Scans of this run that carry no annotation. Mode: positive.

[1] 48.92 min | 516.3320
**TALL (>33%)** 88.1220, 102.0730
**MEDIUM (8-33%)** 89.1251, 118.9920, 355.2021
**SHORT (<8%)** 74.0930, 85.0710, 133.1040, 134.9270, 143.1590, 327.0881, 375.7260, 384.8050, 406.7700, 437.8020, 456.3061, 460.3201, 467.2810

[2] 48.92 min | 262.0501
**TALL (>33%)** 159.9580, 177.8160
**MEDIUM (8-33%)** 55.0031, 57.0080, 99.1150, 104.9691, 113.9920, 123.8381, 141.8770, 170.9861, 178.1950, 191.0451, 202.2301, 206.1761, 218.1101, 218.9820, 220.0450, 234.1790

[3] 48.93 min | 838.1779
**TALL (>33%)** 102.0630, 184.1090, 553.1310, 584.8781
**MEDIUM (8-33%)** 376.8100, 384.8881, 427.0161, 469.8110, 478.9171, 525.7960, 526.6161, 528.6680, 551.8791, 552.5470, 575.7820, 577.3390, 585.2470, 613.8940

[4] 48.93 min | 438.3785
**TALL (>33%)** 89.0170, 102.1010, 133.0430, 239.0971
**MEDIUM (8-33%)** 71.0380, 85.1140, 136.9951, 174.9730, 194.9541, 304.0100, 316.1440, 362.0170, 364.0080, 370.3410, 382.0171, 384.4500, 421.1950, 427.1140

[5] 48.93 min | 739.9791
**TALL (>33%)** 184.0121
**MEDIUM (8-33%)** 102.0201, 184.9670, 616.9061
**SHORT (<8%)** 82.9691, 87.0350, 358.9130, 380.9130, 423.5131, 451.0231, 465.6871, 479.8660, 507.7621, 534.8290, 556.6560, 562.7380, 566.3680, 690.1660

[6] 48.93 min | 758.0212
**TALL (>33%)** 184.0591
**MEDIUM (8-33%)** 299.0710, 358.9670, 429.0791
**SHORT (<8%)** 86.0020, 125.0020, 148.9531, 166.9830, 221.0460, 238.8841, 355.1010, 356.6640, 384.8331, 414.8450, 426.7601, 502.9290, 510.8751, 552.8710

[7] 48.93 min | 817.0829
**TALL (>33%)** 184.0860
**MEDIUM (8-33%)** 83.0500, 102.0711, 184.9891, 525.8200, 552.0411, 725.6371, 799.2260
**SHORT (<8%)** 86.0740, 186.1831, 365.3950, 371.1640, 441.7170, 452.2560, 498.9640, 522.8121, 537.1980, 773.7621

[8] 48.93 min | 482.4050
**TALL (>33%)** 89.0640, 133.1030, 283.2290
**MEDIUM (8-33%)** 71.0270, 97.0860, 100.1361, 102.0590, 104.0740, 142.1011, 177.1180, 244.2800, 370.8500, 422.2060, 439.4720, 465.3440
**SHORT (<8%)** 84.9350, 159.0780, 329.2070

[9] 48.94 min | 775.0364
**TALL (>33%)** 314.3200, 315.3300
**MEDIUM (8-33%)** 97.0610, 184.0570, 355.7260, 383.6650, 398.8350, 425.8221, 467.7220, 509.6510, 509.9870, 513.9031, 514.7921, 541.8790, 577.9130, 590.9160, 604.9940, 715.0801

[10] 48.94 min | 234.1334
**TALL (>33%)** 111.1310, 155.0331, 173.1440, 217.0390
**MEDIUM (8-33%)** 55.0240, 57.0201, 71.0220, 83.0630, 89.0081, 99.1020, 129.0580, 147.0670, 199.0670
**SHORT (<8%)** 92.8900, 95.0351, 101.0190, 177.9291, 206.0501

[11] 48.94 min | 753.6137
**TALL (>33%)** 184.0070
**MEDIUM (8-33%)** 185.0020, 186.0140
**SHORT (<8%)** 570.7490

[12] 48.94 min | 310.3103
**TALL (>33%)** 58.9550, 101.0680
**MEDIUM (8-33%)** 56.9600, 59.9330, 68.9190, 83.0540, 88.0190, 97.0811, 124.9730, 135.0460, 265.1581
**SHORT (<8%)** 95.0820, 107.0991, 120.9581, 122.9160, 149.0790, 181.2070, 207.0740

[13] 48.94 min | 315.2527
**TALL (>33%)** 56.9480, 92.0100, 102.0970, 122.1591, 139.0740, 140.0790, 204.0870, 216.0970, 227.2061
**MEDIUM (8-33%)** 68.9830, 81.1060, 95.0270, 121.0540, 186.1111, 203.2510, 226.1601, 242.0560, 257.2050

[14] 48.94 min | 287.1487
**TALL (>33%)** 68.9990, 98.9830, 111.0030
**MEDIUM (8-33%)** 54.9030, 56.9521, 81.0310, 85.0130, 94.9860, 109.0270, 123.0740, 132.8970, 160.9890, 163.1080, 175.0740, 217.2281, 268.8830, 269.2550, 270.9321

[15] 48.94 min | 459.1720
**TALL (>33%)** 149.0560, 159.0010, 166.9800, 221.0511, 222.0140, 225.1380, 225.9490, 227.0030, 239.1920, 239.9640, 299.0200, 300.0861, 383.2840
**MEDIUM (8-33%)** 102.0971, 150.0750, 168.1460, 370.2110, 392.8070

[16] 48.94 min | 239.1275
**TALL (>33%)** 44.9240, 56.9740, 73.0350, 89.0190, 91.0001, 102.0370, 105.0741, 221.1320
**MEDIUM (8-33%)** 68.8911, 81.0310, 95.0160, 97.0731, 109.1060, 120.9400, 123.1340, 133.0400, 148.9470, 165.0030

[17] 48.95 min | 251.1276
**TALL (>33%)** 95.0610, 98.9280, 149.0081
**MEDIUM (8-33%)** 56.9450, 81.0520, 97.0781, 107.0490, 116.9750, 120.0711, 153.0270, 162.9801, 176.9291, 195.0921, 233.0630
**SHORT (<8%)** 71.0140, 93.0101, 137.1800, 209.0641

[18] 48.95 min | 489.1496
**TALL (>33%)** 105.0500, 122.9310, 167.0481, 410.8971, 418.8820
**MEDIUM (8-33%)** 72.9780, 74.8801, 88.0040, 90.9831, 149.1560, 239.1500, 358.9590, 400.8351, 429.1611, 433.3100, 471.2260, 471.5780, 476.9521

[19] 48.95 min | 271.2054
**TALL (>33%)** 88.0930, 130.0280, 142.1260
**MEDIUM (8-33%)** 54.9321, 56.9160, 69.0800, 70.9910, 80.9531, 95.0301, 96.9721, 99.0620, 100.0961, 101.0140, 109.1320, 135.0900, 146.9410, 187.1090, 228.9420

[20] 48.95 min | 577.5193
**TALL (>33%)** 69.0170, 71.0430, 81.0920, 83.1181, 95.0611, 97.0930, 102.0901, 109.0431, 265.1670
**MEDIUM (8-33%)** 67.0260, 85.0861, 107.1340, 123.1400, 151.1031, 165.1260, 239.2421, 247.2741, 493.8481

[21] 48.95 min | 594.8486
**TALL (>33%)** 356.7231, 386.7921, 400.7271, 413.0050, 427.0930, 428.7100, 442.7850, 470.7500, 484.8840, 485.2440, 485.8221, 499.9181, 512.8741, 566.9170, 573.5910
**MEDIUM (8-33%)** 355.2360, 357.8751, 401.7711

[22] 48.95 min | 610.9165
**TALL (>33%)** 355.1111, 356.1011
**MEDIUM (8-33%)** 72.9921, 221.0460, 221.9810, 239.0300, 284.8000, 285.1590, 286.1211, 298.8900, 300.0270, 354.7401, 356.7191, 468.7851, 510.7711, 514.6600, 542.9270
**SHORT (<8%)** 526.9350

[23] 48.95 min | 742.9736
**TALL (>33%)** 453.8080, 495.8481, 510.7200, 537.9431, 619.8700
**MEDIUM (8-33%)** 184.1030, 383.8680, 411.9880, 425.8000, 426.8520, 467.9230, 468.7600, 469.2241, 482.8751, 511.0920, 524.9470, 536.8370, 577.7700

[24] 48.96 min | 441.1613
**TALL (>33%)** 99.0540, 352.1451
**SHORT (<8%)** 54.9520, 158.9971, 356.8710, 371.1500, 398.4761

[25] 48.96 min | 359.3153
**TALL (>33%)** 99.0150, 100.0910
**MEDIUM (8-33%)** 270.1100
**SHORT (<8%)** 54.9050, 56.9570, 71.0440, 81.1000, 82.0711, 82.9960, 85.0540, 96.9331, 162.9930, 177.0811, 207.1190, 226.2620, 269.1340, 271.0651, 341.1720

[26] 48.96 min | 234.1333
**TALL (>33%)** 57.0261, 179.0551
**MEDIUM (8-33%)** 95.0880, 123.0210
**SHORT (<8%)** 42.9070, 54.9810, 69.0051, 81.0810, 100.9450, 106.9780, 109.1010, 119.0730, 121.0950, 147.0161, 175.0420, 189.0681, 217.0980, 219.0940

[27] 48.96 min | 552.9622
**TALL (>33%)** 356.7150, 384.9970, 426.8000, 468.8800
**MEDIUM (8-33%)** 510.9850
**SHORT (<8%)** 220.9621, 222.0341, 223.0460, 225.0331, 239.0170, 239.9901, 241.0070, 242.0340, 371.1121, 398.9060, 425.7620, 468.4720, 469.4431

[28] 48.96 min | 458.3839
**TALL (>33%)** 88.1060, 102.0440, 126.9960, 199.0540, 203.1341
**MEDIUM (8-33%)** 71.0380, 89.1240, 121.0780, 153.2020, 165.1530, 181.1271, 217.0170, 290.3071, 314.9190, 317.7610, 397.0390, 405.4321, 441.2650

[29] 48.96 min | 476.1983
**TALL (>33%)** 88.0260, 142.0690, 300.1150, 371.9890
**MEDIUM (8-33%)** 168.9121, 222.1190, 222.9860, 225.0911, 226.0510, 227.1580, 239.0820, 239.9770, 241.0341, 242.1120, 297.2321, 301.8460, 355.9190, 461.2080

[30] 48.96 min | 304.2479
**TALL (>33%)** 68.9921, 111.1080
**MEDIUM (8-33%)** 99.0051, 215.0261
**SHORT (<8%)** 71.0821, 72.9640, 80.9700, 83.0080, 88.0331, 100.9841, 143.0201, 159.9110, 175.9841, 199.0920, 262.2310, 268.0490, 286.2810, 287.1060

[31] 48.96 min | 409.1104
**TALL (>33%)** 70.9600, 229.0520, 270.8710, 354.8891
**MEDIUM (8-33%)** 54.9930, 82.9970, 97.0301, 102.0840, 109.1030, 111.0010, 191.1910, 197.2030, 271.1810, 280.0010, 288.8651, 317.2420, 349.1920, 353.1340

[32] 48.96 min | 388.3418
**TALL (>33%)** 111.0490, 129.0450, 147.0220
**MEDIUM (8-33%)** 57.0570, 71.0700, 89.0910, 91.0700, 101.0010, 227.1470, 228.1210, 240.0461, 242.0190, 284.8051, 300.1010, 355.0310
**SHORT (<8%)** 73.9601, 222.7680, 225.8760

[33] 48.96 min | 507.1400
**TALL (>33%)** 88.0331, 122.9900, 381.6660
**MEDIUM (8-33%)** 102.0561, 124.1030, 202.1181, 245.0820, 258.0490, 354.1750, 382.3460, 411.9890, 419.7680, 424.1251, 455.3910, 462.3480, 465.6630, 485.7430, 490.2461

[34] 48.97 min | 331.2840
**TALL (>33%)** 99.1090
**MEDIUM (8-33%)** 56.9930, 70.9760, 80.9911, 90.9751, 91.9850, 95.0350, 97.0570, 102.1030, 108.1171, 176.9321, 228.9150, 257.0000, 271.1380, 289.1900, 313.1540
**SHORT (<8%)** 134.9810, 149.0461

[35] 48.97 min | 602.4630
**TALL (>33%)** 102.0441, 412.6550
**MEDIUM (8-33%)** 81.0700, 88.1191, 95.0580, 109.1321, 123.1100, 263.3311, 266.1230, 384.7520, 399.2800, 399.6991, 400.2791, 413.0250, 427.6611, 454.7790, 497.0350, 566.6830

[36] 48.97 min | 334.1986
**TALL (>33%)** 88.0410, 121.0721, 148.9641, 241.1910
**MEDIUM (8-33%)** 54.9751, 56.9730, 71.0531, 81.0540, 85.1210, 101.9810, 107.1301, 109.1120, 114.8801, 147.1040, 167.0130, 257.2371, 293.1151, 317.2531

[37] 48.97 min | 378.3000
**TALL (>33%)** 102.0650
**MEDIUM (8-33%)** 336.2050
**SHORT (<8%)** 60.0390, 74.0160, 85.0471, 100.0720, 104.9910, 121.1430, 138.9810, 142.1391, 171.9410, 179.0900, 184.9391, 275.9801, 318.1340, 318.8800, 327.6901, 335.1060

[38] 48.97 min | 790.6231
**TALL (>33%)** 184.0311
**MEDIUM (8-33%)** 142.1220, 185.0120
**SHORT (<8%)** 85.0420, 85.9791, 102.0351, 154.0910, 185.8960, 187.1400, 489.9371, 519.4391, 585.6981, 609.4030, 620.9840, 649.4771, 718.5490, 731.4321

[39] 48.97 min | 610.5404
**TALL (>33%)** 355.0660
**MEDIUM (8-33%)** 72.9650, 221.0981, 225.0730, 239.1860, 285.0120, 298.9880, 337.3940, 575.5310, 576.0110
**SHORT (<8%)** 90.9410, 172.9931, 283.2270, 367.1100, 384.8840, 414.8890, 440.8311, 450.8851

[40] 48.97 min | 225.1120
**TALL (>33%)** 54.9170, 106.0301, 106.9660, 120.0810
**MEDIUM (8-33%)** 56.9731, 79.0250, 80.9891, 82.0630, 83.0500, 84.9320, 90.9610, 104.9900, 153.0740, 170.1631, 180.1720, 183.0350, 198.0520
**SHORT (<8%)** 69.0820

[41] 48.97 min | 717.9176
**TALL (>33%)** 386.7220, 400.7640, 428.7910, 470.7580, 512.9741, 516.7720, 523.7620
**MEDIUM (8-33%)** 356.7720, 384.8990, 443.7250, 484.9621, 485.7130, 495.7881, 511.8801, 544.9410, 565.9210, 580.9291, 607.9850

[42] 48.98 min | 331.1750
**TALL (>33%)** 99.0061
**MEDIUM (8-33%)** 91.0260, 91.9401, 148.9841, 228.9160, 270.8820
**SHORT (<8%)** 56.9751, 70.9921, 85.0211, 89.0500, 95.0180, 102.1400, 108.0970, 111.0991, 117.1600, 146.9901, 176.9711, 313.2150

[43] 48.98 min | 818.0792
**TALL (>33%)** 184.0321, 184.9580, 426.8941, 553.0041
**MEDIUM (8-33%)** 125.0720, 137.1270, 299.0160, 354.9601, 356.9201, 440.8510, 483.7811, 484.6931, 495.9041, 511.0580, 537.8650, 550.7860, 585.1220, 757.7830

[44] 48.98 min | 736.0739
**TALL (>33%)** 102.1011
**MEDIUM (8-33%)** 74.0951, 425.7680, 426.1070, 428.7861, 482.7980, 509.8170, 524.7810, 525.7560, 551.9940, 583.9550
**SHORT (<8%)** 383.7290, 440.9570, 467.8660, 470.8980, 481.5770, 525.2560, 671.9471

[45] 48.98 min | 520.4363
**TALL (>33%)** 102.1060, 184.0800
**MEDIUM (8-33%)** 88.0481, 104.1421
**SHORT (<8%)** 59.9071, 89.0791, 158.9460, 238.9570, 264.2850, 298.8250, 299.1590, 300.1480, 382.2861, 502.2760

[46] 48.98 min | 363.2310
**TALL (>33%)** 56.9591, 148.9671
**SHORT (<8%)** 59.8960, 195.0650, 250.9330

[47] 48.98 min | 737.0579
**TALL (>33%)** 102.1110, 552.9520
**MEDIUM (8-33%)** 74.0510, 88.0551, 384.7591, 399.7650, 426.4870, 427.0300, 468.8321, 472.8621, 483.8360, 510.8970, 525.8140, 539.9790, 553.4830, 557.8450, 585.1401, 658.8470

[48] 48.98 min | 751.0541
**TALL (>33%)** 88.0800
**MEDIUM (8-33%)** 89.0680, 102.1251, 228.2040, 481.7050
**SHORT (<8%)** 356.8500, 395.0090, 402.2430, 480.4490, 483.2530, 498.1940, 511.8260, 515.1440, 517.6640, 539.8740, 691.0100, 715.9190, 733.1501

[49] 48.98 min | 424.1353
**TALL (>33%)** 99.0350
**MEDIUM (8-33%)** 88.0380, 89.0380, 352.1121, 353.6870
**SHORT (<8%)** 57.0150, 177.0410, 202.0610, 224.9640, 239.1660, 268.8321, 302.8990, 353.9960, 354.3050, 364.1351, 367.0981, 381.7641, 391.4570

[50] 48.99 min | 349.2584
**TALL (>33%)** 88.0760, 147.1450, 229.0890
**MEDIUM (8-33%)** 56.9510, 59.0010, 98.9670, 119.0870, 120.8900, 134.9771, 149.0700, 193.0681, 213.0690, 303.1601
**SHORT (<8%)** 54.9330, 219.2060, 243.1870, 270.9600, 330.9640

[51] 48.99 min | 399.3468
**TALL (>33%)** 56.9730, 88.0450, 356.7430, 358.6650
**MEDIUM (8-33%)** 71.0160, 85.0191, 101.0980, 111.0161, 128.9170, 239.2191, 249.2280, 267.1630, 277.1670, 372.8351
**SHORT (<8%)** 165.0270, 200.0280, 221.1000, 295.2150

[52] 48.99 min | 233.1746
**TALL (>33%)** 57.0160, 215.0910
**MEDIUM (8-33%)** 55.0120, 58.9010, 69.0381, 71.0510, 95.0640, 105.0280, 106.9790, 109.0810, 119.0320, 135.1120, 144.9120, 148.9621, 158.8940, 177.0470, 187.2330, 191.1080

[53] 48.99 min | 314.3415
**TALL (>33%)** 54.9190, 81.0621, 91.0311, 92.0230, 148.9371, 225.1720
**MEDIUM (8-33%)** 56.9400, 149.9100
**SHORT (<8%)** 70.9921, 79.0141, 85.0640, 88.0941, 99.0040, 153.0840, 226.1000, 242.0121

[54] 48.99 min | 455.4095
**TALL (>33%)** 102.0810, 231.1060, 355.8520
**MEDIUM (8-33%)** 56.9430, 70.9280, 81.0861, 88.0181, 95.0610, 149.1531, 213.0461, 358.1340, 371.2760, 371.9231, 383.4631, 385.3970, 385.9350, 387.1560, 437.3940

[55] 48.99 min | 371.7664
**TALL (>33%)** 357.7180
**MEDIUM (8-33%)** 285.9131
**SHORT (<8%)** 73.0640, 74.0610, 91.0040, 284.9890, 355.8850, 356.3100

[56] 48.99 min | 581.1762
**TALL (>33%)** 197.0040, 411.1770, 412.1510, 423.7890, 424.1660, 465.8120, 507.8350, 549.8090
**MEDIUM (8-33%)** 123.0000, 224.0550, 321.8600, 353.9630, 466.1670, 508.2000, 522.3900, 526.1810, 539.8730, 564.3970

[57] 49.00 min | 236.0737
**TALL (>33%)** 56.9580, 58.0240, 95.0070, 140.9790, 179.0550, 180.1411, 219.0190
**MEDIUM (8-33%)** 56.0160, 59.0380, 73.9670, 102.0410, 103.9960, 203.1630, 218.1991
**SHORT (<8%)** 60.0470, 107.1430, 158.9970, 178.0750

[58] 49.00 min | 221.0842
**TALL (>33%)** 149.0441
**MEDIUM (8-33%)** 73.0301, 91.0480
**SHORT (<8%)** 57.0300, 73.9860, 74.9471, 81.0560, 91.9770, 93.1010, 95.0860, 121.1380, 135.0211, 139.0891, 163.0250, 176.9781, 205.0120, 208.9780

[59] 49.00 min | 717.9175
**TALL (>33%)** 88.0950, 500.7621, 525.8480, 567.8821
**MEDIUM (8-33%)** 184.0170, 358.7161, 388.6951, 404.8370, 430.8020, 444.9380, 445.8170, 481.7380, 512.6171, 514.9440, 524.8491, 525.5081, 531.6060, 582.8270

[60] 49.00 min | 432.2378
**TALL (>33%)** 119.0601, 135.0970
**MEDIUM (8-33%)** 99.0610, 102.1300, 281.0920
**SHORT (<8%)** 68.9870, 72.9770, 82.9370, 91.0210, 129.0721, 133.1140, 147.0471, 168.1001, 339.2840, 361.1340, 362.2310, 397.2620, 417.2121

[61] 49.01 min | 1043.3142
**TALL (>33%)** 384.7421, 510.9900, 525.8750, 552.9810
**MEDIUM (8-33%)** 343.1740, 357.7480, 385.1820, 399.8551, 400.8400, 426.8770, 427.2230, 441.7580, 468.9861, 483.9570, 485.0781, 516.7941, 547.3521, 893.4451

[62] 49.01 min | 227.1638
**TALL (>33%)** 54.9621, 83.0701
**MEDIUM (8-33%)** 73.0001

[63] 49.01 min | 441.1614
**TALL (>33%)** 88.1131, 99.0991, 102.0750, 357.8590, 371.8170
**MEDIUM (8-33%)** 58.9400, 100.0840, 117.0900, 352.9641, 353.3770, 357.2921, 370.9530, 371.4490, 399.6971
**SHORT (<8%)** 236.9250, 389.1370, 397.0440, 424.0191

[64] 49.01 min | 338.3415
**TALL (>33%)** 57.0360, 69.0891, 71.0820, 102.0890, 210.0940, 249.2440
**MEDIUM (8-33%)** 54.9940, 58.9530, 81.0900, 97.0861, 101.0610, 121.0440, 149.0590, 182.1840, 197.8941, 221.0150, 267.2041, 277.1091

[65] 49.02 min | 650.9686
**TALL (>33%)** 466.7961, 508.8290, 523.9290, 551.0050
**MEDIUM (8-33%)** 264.3030, 354.7141, 358.9290, 383.0010, 424.7531, 439.7130, 481.8600, 509.2600, 582.8880, 583.3410
**SHORT (<8%)** 398.7820, 467.1800, 496.8621, 555.8480

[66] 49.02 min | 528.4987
**TALL (>33%)** 102.0611
**MEDIUM (8-33%)** 103.0981, 104.0970, 184.0520
**SHORT (<8%)** 86.0490, 511.3220, 511.7570

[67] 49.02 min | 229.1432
**TALL (>33%)** 100.0780
**MEDIUM (8-33%)** 69.0330, 114.1180
**SHORT (<8%)** 54.9310, 73.0250, 88.0710, 97.0400, 115.1100, 150.9211

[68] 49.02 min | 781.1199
**TALL (>33%)** 184.0640, 482.7560, 510.0110, 524.9290, 551.8890, 552.3900, 583.9481
**MEDIUM (8-33%)** 440.6960, 468.0160, 508.8710, 511.4210, 541.9330, 547.6790, 556.7100, 564.8331, 576.4980, 597.5330, 598.4531

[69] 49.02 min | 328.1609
**TALL (>33%)** 221.1131, 225.0611, 239.0361
**MEDIUM (8-33%)** 91.0801, 98.9850
**SHORT (<8%)** 56.9491, 73.0070, 102.0190, 149.1470, 152.9741, 154.0630, 220.7760, 226.9370, 234.0441, 243.8250, 244.1890, 251.9030, 268.1270

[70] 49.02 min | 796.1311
**TALL (>33%)** 103.1170, 184.1000, 470.7131, 540.0920, 554.9800, 586.7661
**MEDIUM (8-33%)** 281.8340, 443.8780, 468.7791, 469.7780, 494.0890, 553.9540, 558.2861, 559.8011, 587.4141, 593.8800, 727.7490, 754.0240

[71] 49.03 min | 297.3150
**TALL (>33%)** 54.9431, 225.1250, 227.0551
**MEDIUM (8-33%)** 56.9521, 69.0690, 70.9360, 72.9180, 81.0871, 97.1020, 225.9580, 226.2750, 228.9841, 282.9750
**SHORT (<8%)** 83.0290, 93.0170, 111.0250, 280.8410, 281.1920

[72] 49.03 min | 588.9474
**TALL (>33%)** 357.0820, 357.6880, 358.0691, 372.7170, 399.6560, 441.7071
**MEDIUM (8-33%)** 355.9061, 371.8580, 373.1701, 400.1450, 414.6870, 441.0750, 442.1440, 456.2000, 456.7910, 457.1000, 483.9340, 561.9901

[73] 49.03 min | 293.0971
**TALL (>33%)** 100.9940, 123.0350, 293.1010
**MEDIUM (8-33%)** 58.9290, 70.9910, 148.9340
**SHORT (<8%)** 69.0130, 74.0090, 85.0701, 95.1010, 97.1040, 108.9871, 177.1141, 197.0610, 205.2091, 219.0440, 237.2660, 275.2100

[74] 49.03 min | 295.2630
**TALL (>33%)** 225.0121
**MEDIUM (8-33%)** 72.9560, 91.0110, 226.9880
**SHORT (<8%)** 57.0321

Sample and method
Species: Homo sapiens
Acquired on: Orbitrap Eclipse
Study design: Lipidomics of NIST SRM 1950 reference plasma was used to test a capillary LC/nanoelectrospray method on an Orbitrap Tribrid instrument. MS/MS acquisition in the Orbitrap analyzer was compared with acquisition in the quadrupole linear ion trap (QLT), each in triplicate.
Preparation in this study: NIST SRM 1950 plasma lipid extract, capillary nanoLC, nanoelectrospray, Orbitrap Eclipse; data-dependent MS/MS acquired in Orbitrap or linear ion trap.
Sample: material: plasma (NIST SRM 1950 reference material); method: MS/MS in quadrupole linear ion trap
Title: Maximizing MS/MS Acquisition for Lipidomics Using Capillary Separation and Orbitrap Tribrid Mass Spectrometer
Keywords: lipidomics, nanoLC, tribrid instrument
